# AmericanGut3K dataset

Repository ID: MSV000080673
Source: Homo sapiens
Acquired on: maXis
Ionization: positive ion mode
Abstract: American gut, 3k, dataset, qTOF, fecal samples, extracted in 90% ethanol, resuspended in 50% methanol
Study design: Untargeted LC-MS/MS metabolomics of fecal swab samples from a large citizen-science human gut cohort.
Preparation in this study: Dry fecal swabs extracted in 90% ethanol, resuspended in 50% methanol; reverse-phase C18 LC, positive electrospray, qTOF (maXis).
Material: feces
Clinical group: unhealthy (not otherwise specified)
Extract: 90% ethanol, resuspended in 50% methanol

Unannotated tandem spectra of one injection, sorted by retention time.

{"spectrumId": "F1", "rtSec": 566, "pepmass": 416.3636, "mz_values": [119.086, 123.082, 149.100, 150.066, 151.075, 152.080, 165.089, 177.088, 178.102, 191.105, 205.122, 219.138, 414.353, 416.364], "intensity_values": [39, 37, 42, 85, 862, 185, 37, 96, 44, 122, 143, 50, 36, 1000]}

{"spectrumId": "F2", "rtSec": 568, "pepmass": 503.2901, "mz_values": [169.122, 205.195, 267.298, 311.294, 339.007, 400.248, 431.324, 456.395, 457.293, 483.337, 485.437, 501.341], "intensity_values": [551, 571, 367, 449, 408, 714, 326, 326, 612, 653, 469, 1000]}

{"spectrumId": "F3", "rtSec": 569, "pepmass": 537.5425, "mz_values": [87.041, 98.986, 109.100, 167.059, 198.906, 262.260, 277.140, 281.295, 282.279, 283.274, 299.308, 317.233, 327.199, 419.252, 480.325, 491.401, 535.320, 537.542], "intensity_values": [156, 86, 75, 101, 72, 69, 84, 268, 1000, 190, 326, 69, 147, 69, 98, 78, 81, 323]}

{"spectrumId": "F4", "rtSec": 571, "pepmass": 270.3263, "mz_values": [179.194], "intensity_values": [1000]}

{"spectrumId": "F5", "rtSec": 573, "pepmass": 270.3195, "mz_values": [85.101, 113.100, 230.140, 254.057, 260.122], "intensity_values": [1000, 250, 281, 385, 365]}

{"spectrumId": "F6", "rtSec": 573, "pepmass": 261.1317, "mz_values": [147.117, 180.080, 234.080, 261.129], "intensity_values": [119, 113, 151, 1000]}

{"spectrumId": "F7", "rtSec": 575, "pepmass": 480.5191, "mz_values": [85.099, 98.984, 100.860, 100.990, 110.103, 199.163, 200.197, 225.242, 240.141, 301.267, 311.137, 402.261, 436.367, 437.404, 463.451, 465.374, 478.452, 480.517], "intensity_values": [72, 650, 63, 84, 78, 66, 66, 75, 72, 63, 57, 63, 114, 93, 84, 90, 57, 1000]}

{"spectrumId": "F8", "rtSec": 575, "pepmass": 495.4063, "mz_values": [87.042, 89.059, 98.985, 116.995, 157.119, 169.199, 171.019, 203.124, 267.173, 283.166, 285.223, 435.289, 435.358, 436.364, 457.341, 467.142, 489.813, 493.222], "intensity_values": [118, 47, 1000, 100, 41, 52, 41, 61, 129, 46, 44, 56, 298, 157, 79, 44, 44, 72]}

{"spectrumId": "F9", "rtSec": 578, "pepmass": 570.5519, "mz_values": [87.041, 157.120, 236.931, 255.295, 283.271, 283.298, 284.296, 285.286, 309.283, 312.313, 329.353, 552.541, 553.450, 553.542, 554.613, 567.566, 568.573, 570.549], "intensity_values": [358, 642, 257, 303, 468, 294, 376, 330, 275, 321, 275, 1000, 367, 404, 294, 404, 706, 853]}

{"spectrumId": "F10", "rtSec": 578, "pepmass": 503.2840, "mz_values": [77.009, 168.073, 216.929, 244.109, 284.268, 304.311, 311.287, 330.329, 385.263, 415.240, 457.278, 500.273, 500.368, 500.551, 501.361, 501.416, 501.482, 503.281], "intensity_values": [93, 56, 85, 59, 68, 65, 118, 85, 113, 65, 262, 59, 113, 82, 115, 65, 62, 1000]}

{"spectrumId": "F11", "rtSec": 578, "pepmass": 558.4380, "mz_values": [87.045, 91.064, 108.878, 119.080, 124.087, 168.074, 204.893, 239.138, 262.245, 287.148, 507.898, 510.410, 515.309, 526.331, 536.522, 539.443, 556.386, 556.426], "intensity_values": [290, 75, 88, 86, 1000, 69, 97, 80, 77, 80, 88, 80, 91, 86, 75, 97, 163, 88]}

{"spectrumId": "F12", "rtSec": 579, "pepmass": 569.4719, "mz_values": [86.095, 111.118, 133.079, 194.997, 282.284, 284.294, 298.320, 310.312, 311.309, 327.334, 328.334, 513.342, 534.531, 552.542, 566.569, 567.448, 567.574, 569.478], "intensity_values": [101, 171, 138, 98, 197, 298, 107, 121, 202, 188, 138, 101, 126, 393, 902, 112, 126, 1000]}
